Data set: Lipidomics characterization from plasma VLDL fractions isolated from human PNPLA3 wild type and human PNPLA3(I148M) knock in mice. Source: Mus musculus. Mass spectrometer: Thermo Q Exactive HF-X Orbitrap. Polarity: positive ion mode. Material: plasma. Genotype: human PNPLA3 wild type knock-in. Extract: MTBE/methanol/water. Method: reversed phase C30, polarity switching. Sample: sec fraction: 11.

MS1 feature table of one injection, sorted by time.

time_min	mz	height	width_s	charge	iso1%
25.04	286.1343	1.5e5	12	-	-
25.04	288.1302	1.5e5	9	-	-
25.04	453.3981	1.4e5	8	-	-
25.06	765.7199	2.2e5	15	-	-
25.06	563.5338	1.9e5	9	-	-
25.06	740.7013	1.8e5	11	-	-
25.06	419.3148	1.7e5	9	-	-
25.06	264.1813	1.5e5	6	-	-
25.07	1013.9959	1.9e5	17	-	-
25.07	261.2424	1.7e5	16	-	-
25.07	229.1049	1.6e5	13	-	-
25.07	475.3939	1.4e5	10	-	-
25.09	989.8627	2.8e5	148	-	-
25.09	217.1197	2.1e5	7	-	-
25.09	547.2889	1.9e5	19	-	-
25.09	341.2297	1.9e5	6	-	-
25.09	444.3236	1.8e5	28	-	-
25.09	353.2294	1.6e5	9	-	-
25.10	769.6938	2.1e5	14	-	-
25.10	533.5410	1.8e5	17	-	-
25.10	686.4401	1.7e5	12	-	-
25.10	278.1601	1.7e5	40	-	-
25.10	1044.0322	1.6e5	17	-	-
25.10	309.1535	1.6e5	6	-	-
25.12	432.2806	1.9e5	26	-	-
25.12	224.9626	1.9e5	20	-	-
25.13	668.6178	2.1e5	68	-	-
25.15	638.6278	1.9e5	31	-	-
25.16	551.2410	3.4e5	142	-	-
25.16	384.3472	1.3e5	10	-	-
25.18	739.7045	1.6e5	12	-	-
25.18	210.0851	1.6e5	9	-	-
25.19	669.6291	2.0e5	9	-	-
25.20	725.6885	1.7e5	6	-	-
25.20	225.1604	1.4e5	10	-	-
25.22	659.6040	2.7e5	215	-	-
25.22	262.0504	2.4e5	205	-	-
25.22	278.2690	1.9e5	30	-	-
25.22	261.2425	1.9e5	6	-	-
25.22	440.3139	1.6e5	14	-	-
25.22	735.6387	1.6e5	10	-	-
25.23	211.1806	3.1e5	242	-	-
25.23	757.6936	2.2e5	21	-	-
25.23	577.5700	1.9e5	15	-	-
25.23	332.1491	1.7e5	4	-	-
25.23	469.3934	1.6e5	15	-	-
25.25	437.1935	2.6e5	146	-	-
25.25	216.1595	1.6e5	23	-	-
25.26	686.6566	1.6e5	9	-	-
25.26	273.1313	1.5e5	5	-	-
25.29	248.1120	2.2e5	143	-	-
25.31	341.2661	4.5e5	151	-	-
25.31	263.1250	4.3e5	18	-	-
25.31	457.2774	2.9e5	36	-	-
25.31	369.2978	2.8e5	118	-	-
25.32	295.2129	4.5e5	15	-	-
25.32	224.1758	3.7e5	233	-	-
25.32	244.1405	3.6e5	11	-	-
25.32	210.1602	3.2e5	13	-	-
25.32	276.1568	2.8e5	11	-	-
25.32	257.1144	2.7e5	6	-	-
25.32	212.1758	2.6e5	13	-	-
25.32	256.1404	2.6e5	11	-	-
25.32	204.1242	2.5e5	18	-	-
25.32	311.2079	2.4e5	7	-	-
25.32	343.2344	2.3e5	6	-	-
25.32	429.3188	2.2e5	10	-	-
25.32	343.2457	2.2e5	29	-	-
25.32	256.2018	2.1e5	8	-	-
25.34	361.2327	4.7e5	8	-	-
25.34	351.2137	4.6e5	13	-	-
25.34	240.1081	4.3e5	9	-	-
25.34	385.2924	4.0e5	10	-	-
25.34	231.1352	3.7e5	23	-	-
25.34	267.1565	3.7e5	22	-	-
25.34	250.1663	3.5e5	12	-	-
25.34	218.1264	3.4e5	5	-	-
25.34	331.2092	3.3e5	12	-	-
25.34	387.2106	3.3e5	5	-	-
25.34	322.1620	3.2e5	8	-	-
25.34	241.0697	3.1e5	14	-	-
25.34	282.1175	3.1e5	158	-	-
25.34	307.2491	3.0e5	21	-	-
25.34	247.0778	3.0e5	4	-	-
25.34	274.1509	3.0e5	12	-	-
25.34	293.2698	3.0e5	24	-	-
25.34	365.2293	2.9e5	14	-	-
25.34	249.1338	2.9e5	9	-	-
25.34	243.0914	2.8e5	7	-	-
25.34	413.3236	2.7e5	8	-	-
25.34	291.2540	2.7e5	13	-	-
25.34	277.2022	2.7e5	16	-	-
25.34	297.1921	2.6e5	5	-	-
25.34	307.2130	2.5e5	11	-	-
25.34	280.1390	2.4e5	4	-	-
25.34	305.1574	2.3e5	12	-	-
25.34	321.2645	2.3e5	64	-	-
25.34	257.0705	2.2e5	15	-	-
25.34	395.2401	2.1e5	7	-	-
25.34	245.1362	2.0e5	124	-	-
